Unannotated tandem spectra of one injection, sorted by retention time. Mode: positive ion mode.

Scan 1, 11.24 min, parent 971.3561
large [15-100%]: 359.111	325.090	163.042	360.115	483.245	341.097
small [0-15%]: 326.090	465.226	309.106	484.242	373.125	471.173	164.039	471.134	501.223	147.062	389.114	435.150	505.177	593.268	522.186	630.294	487.168	574.249	397.173	611.285	342.096	472.130

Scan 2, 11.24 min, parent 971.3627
large [15-100%]: 359.110	325.090	163.036	341.106	360.111	483.237
small [0-15%]: 326.097	465.224	471.154	309.099	484.238	147.066	129.053	342.102	501.250	389.124	327.105	505.193	361.129	466.223

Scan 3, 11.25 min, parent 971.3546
large [15-100%]: 359.112	325.092	163.040	483.241
small [0-15%]: 360.122	341.100	465.224	471.152	326.094	505.160	147.063	342.114	309.084	484.290	371.124	484.236	361.120

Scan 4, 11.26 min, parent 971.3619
large [15-100%]: 359.111	325.090	163.040	483.242	360.118
small [0-15%]: 326.093	465.226	147.064	341.095	484.243	466.229	471.174	501.243	164.041	361.125	505.166	594.270	129.054

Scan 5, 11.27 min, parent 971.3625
large [15-100%]: 359.111	325.092	163.040	483.237	360.114
small [0-15%]: 326.094	465.223	341.102	309.091	505.167	484.231	471.155	129.052	466.225	147.064	501.239

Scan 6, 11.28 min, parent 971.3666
large [15-100%]: 359.111	325.091	163.037	360.113	483.237
small [0-15%]: 341.104	465.232	309.093	326.093	471.137	147.066	484.239	471.193	373.120	501.242	612.275	327.092	342.107	129.051	466.222	593.285

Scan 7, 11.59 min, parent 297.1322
large [15-100%]: 253.121	235.109	255.140	279.137	237.124
small [0-15%]: 254.127	226.096	261.134	211.074	207.123	236.114	209.098	225.128	238.098	256.140	251.151	133.106	181.104	264.119	208.085	195.103	246.098	280.144	222.125	213.127	227.107

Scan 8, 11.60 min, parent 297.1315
large [15-100%]: 253.122	255.140	235.111	279.139	254.123	237.125	207.117
small [0-15%]: 261.129	226.103	251.141	220.084	238.098	209.093	280.147	233.126	208.105	236.120	211.112	264.118	209.132	212.089	206.115	227.103

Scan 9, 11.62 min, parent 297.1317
large [15-100%]: 253.121	255.134	235.112	237.125	279.135
small [0-15%]: 226.100	254.134	238.097	207.121	261.126	220.085	251.148	209.101	256.140	211.071	208.093	225.089	236.119	233.132	195.117	264.121	227.096	234.137	280.139	253.266	223.071

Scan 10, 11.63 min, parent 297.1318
large [15-100%]: 253.122	279.140	235.110	255.139
small [0-15%]: 254.126	237.129	226.099	261.124	238.097	251.139	207.121	236.116	264.116	209.132	209.098	256.148	280.138	223.073

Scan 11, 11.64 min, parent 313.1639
large [15-100%]: 229.085	215.070	185.096	109.100	203.072	171.079	123.118
small [0-15%]: 95.083	257.118	159.083	170.074	216.080	230.091	69.071	173.104	199.113	81.069	186.099	189.062	213.125	271.125	211.111	243.101	211.072	157.062	201.090	83.087	110.098	204.090	183.127	217.087	243.140	191.081	145.062	155.085	85.064

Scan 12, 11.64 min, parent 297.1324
large [15-100%]: 253.122	255.138	254.123	235.110	279.139	261.127	226.101
small [0-15%]: 238.103	207.121	264.115	236.110	209.095	237.133	211.070	225.124	211.122	251.146	208.116	280.156	256.145	221.090	220.081	133.096	279.222	213.121	221.130	178.083	246.102

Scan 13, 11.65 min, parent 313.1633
large [15-100%]: 229.087	215.071	185.097	203.073	109.103	171.079	69.070	199.110	216.073	159.081
small [0-15%]: 230.091	123.118	189.059	217.085	257.112	191.065	243.108	213.122	170.073	95.087	211.089	143.083	81.071	172.085	231.098	199.071	67.053	201.078	258.114	239.112	91.054	131.089	157.066	158.074	271.125	173.095

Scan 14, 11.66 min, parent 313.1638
large [15-100%]: 229.087	215.070	185.096	171.079	69.070	203.069	109.102	199.111	159.080
small [0-15%]: 189.056	230.089	243.100	213.126	217.084	216.074	186.102	257.118	67.053	239.106	123.123	95.084	147.079	81.071	83.090	170.105	211.113	185.061	170.075	79.052	201.076	95.111	211.076	129.070	191.073	215.133	205.083

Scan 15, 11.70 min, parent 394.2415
large [15-100%]: 127.113	159.084	299.196	71.049	141.128
small [0-15%]: 128.117	173.098	123.116	239.138	257.151	109.105	300.200	227.142	99.079	317.210	213.137	201.122	142.133	147.135

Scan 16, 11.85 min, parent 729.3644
large [15-100%]: 329.176	347.177	311.159	729.369	330.180	207.067
small [0-15%]: 676.328	675.354	348.198	273.107	127.109	189.062	221.079	331.201	693.356	259.076	289.147	355.191	694.403	109.098	312.172

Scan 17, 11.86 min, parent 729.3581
large [15-100%]: 329.173	347.186	330.180	348.185	207.066	693.356	273.109	311.159
small [0-15%]: 694.373	675.340	109.097	291.116	319.183	249.114	221.088	312.168	127.114	327.205	676.356	283.168	274.153

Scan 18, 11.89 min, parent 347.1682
large [15-100%]: 329.175	189.054	311.162	243.103	207.064	229.123	330.176	285.186	203.069	231.101	221.083	127.114	215.097
small [0-15%]: 99.081	255.104	187.040	201.053	230.117	109.099	69.070	215.066	269.112	267.167	217.125	245.077	242.162	71.050	208.081	261.105	249.114	283.179	213.092	185.093	301.190	257.152	187.074

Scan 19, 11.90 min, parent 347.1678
large [15-100%]: 329.172	189.056	207.064	243.105	311.164	109.101	330.178	231.101	249.111	229.117	227.064	203.068	283.165
small [0-15%]: 215.108	71.048	221.080	285.183	255.098	127.112	225.120	265.162	187.040	312.169	241.087	261.112	190.063	99.080	201.057	187.077	69.071	217.129	228.070	329.288	227.102	293.174	257.135

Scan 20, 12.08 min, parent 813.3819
large [15-100%]: 329.174	330.178	347.190	273.105	207.063
small [0-15%]: 389.192	109.101	221.085	408.219	348.193	311.157	482.126	390.213	235.099	449.286

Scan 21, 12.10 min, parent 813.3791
large [15-100%]: 329.176	330.180	273.111	347.182	207.064	389.196
small [0-15%]: 109.104	208.067	312.162	311.169	221.085	235.099	233.078	348.220	205.044	273.205	331.190	274.121

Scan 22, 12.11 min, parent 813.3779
large [15-100%]: 329.176	207.064	273.110	330.185	347.182	389.200
small [0-15%]: 109.103	208.067	233.081	285.189	235.092	219.064	95.087	348.202	221.074	287.133	385.215	311.159	390.220	447.511	274.117

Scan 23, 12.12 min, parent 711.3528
large [15-100%]: 329.173	347.184	207.064	348.189	330.176	109.101	693.356
small [0-15%]: 311.166	291.118	255.107	208.069	283.169	694.376	127.117	221.085	249.108	331.176	331.221	349.243	273.113	111.114	547.275	110.129	247.093	329.282	219.065	661.436	292.118	657.331	558.181	274.112	349.206	695.378	285.162	301.246

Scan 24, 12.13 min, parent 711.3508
large [15-100%]: 329.175	347.186	330.176	207.068	348.187
small [0-15%]: 311.178	127.111	675.366	291.122	693.351	273.114	109.101	312.167	676.315	694.387	693.488	289.150	274.116	319.183	249.105	331.202	248.090	329.298

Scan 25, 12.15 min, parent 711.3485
large [15-100%]: 329.175	347.183	207.065	330.178
small [0-15%]: 348.191	109.099	311.166	127.109	693.370	291.127	312.157	675.337	273.112	331.182	189.056	259.192	319.207	676.348	694.422	69.068	237.072	694.355	349.231	695.362	677.356	219.056	676.451

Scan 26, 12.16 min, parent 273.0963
large [15-100%]: 255.102	199.113	227.109	256.105	213.052	187.076
small [0-15%]: 184.085	200.111	185.063	209.097	212.084	211.121	171.116	237.091	228.140	171.146

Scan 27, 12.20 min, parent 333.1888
large [15-100%]: 191.068	147.079	159.083	203.070	221.078	189.058	231.104	69.069	233.120	173.059	315.169	145.065	71.086	215.145	161.097	201.130
small [0-15%]: 297.157	217.086	271.198	259.127	192.078	173.093	189.122	148.078	205.084	160.088	256.110	131.086	141.072	207.066	215.102	255.096	190.051	151.037	199.113	227.107

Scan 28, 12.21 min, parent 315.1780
large [15-100%]: 191.071	203.068	159.081	147.079	69.070	231.100	145.063	205.083	173.059	189.055	217.083	177.050	297.179	173.096	161.095	187.109	201.123	245.123	215.142
small [0-15%]: 131.084	192.069	171.081	204.070	259.135	160.080	213.087	70.076	185.060	227.106	232.100	255.134	219.098	242.129	315.177	148.082	241.121

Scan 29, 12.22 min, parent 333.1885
large [15-100%]: 191.070	203.069	159.080	147.083	221.081	173.060	69.069	233.115	215.137	189.052	217.089	192.071	71.085	145.062	185.056	133.062	177.093	215.105	297.146	231.102
small [0-15%]: 201.129	131.084	165.059	205.085	245.116	187.111	315.159	111.115	173.096	161.094	187.073	255.098	177.053	83.087	222.089	160.083

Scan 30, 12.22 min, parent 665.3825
large [15-100%]: 315.194	191.069	333.204	233.117	203.070	205.086
small [0-15%]: 221.080	219.101	316.197	192.072	259.135	334.208	234.121	231.099	245.119	111.115	204.077

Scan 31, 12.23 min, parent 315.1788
large [15-100%]: 191.070	159.081	203.070	147.081	231.098	217.086	173.095	69.069	145.063	205.083	173.058	185.056	189.057	245.110	161.093	297.180	187.108
small [0-15%]: 187.077	177.059	83.085	201.129	215.139	160.085	241.123	148.087	155.087	133.066	192.074	227.108	219.101	199.074	201.090	206.101	204.076	185.097	131.083

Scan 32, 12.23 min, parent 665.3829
large [15-100%]: 315.194	191.070	233.116	333.205	203.071	205.086	316.199	221.079
small [0-15%]: 219.102	259.131	334.207	192.076	245.115	231.100	206.089	234.124	123.116	271.209	297.185	111.117	217.084

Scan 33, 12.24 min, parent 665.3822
large [15-100%]: 315.194	191.070	233.116	333.206	203.071	205.086	316.199	221.080
small [0-15%]: 259.130	334.210	219.102	192.071	245.115	234.119	231.101	111.116	217.086	297.184

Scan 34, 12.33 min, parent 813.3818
large [15-100%]: 329.174	207.065	273.112	330.179	389.195	347.188	331.186
small [0-15%]: 109.099	233.073	311.160	235.089	348.184	221.078	390.195

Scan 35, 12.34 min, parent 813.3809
large [15-100%]: 329.174	207.064	273.111	330.178	389.197
small [0-15%]: 347.185	331.187	109.101	311.164	235.098	233.079	274.117

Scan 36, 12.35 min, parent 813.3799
large [15-100%]: 329.174	273.110	207.065	330.180	389.194	347.185
small [0-15%]: 331.186	109.101	311.162	274.111	235.095	233.080	221.078

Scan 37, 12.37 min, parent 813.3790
large [15-100%]: 329.175	273.112	347.184	330.175	207.066	389.193
small [0-15%]: 331.189	109.100	235.094	311.167	221.081	348.190	233.083	390.198

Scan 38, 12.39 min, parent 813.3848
large [15-100%]: 329.173	330.184	273.112	207.067	347.183
small [0-15%]: 389.191	233.079	331.226	109.100	221.087	274.114	331.176	311.161	235.096	208.071

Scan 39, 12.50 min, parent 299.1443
large [15-100%]: 147.043	93.068	107.088	135.118
small [0-15%]: 91.055	81.072	241.117	201.156	119.056	108.109	223.124	133.094	166.087	223.162

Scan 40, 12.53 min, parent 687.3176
large [15-100%]: 287.127	305.141	347.188	329.172	269.113	348.187	127.113	306.140	288.130	207.067
small [0-15%]: 330.184	109.101	349.190	270.120	307.236	208.067	123.114	217.141	291.176	319.190	221.077

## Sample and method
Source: Eremophila microtheca
Instrument: micrOTOF-Q II
This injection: phylogenetic clade: h14; setting: eremean; material: leaf extract
Study: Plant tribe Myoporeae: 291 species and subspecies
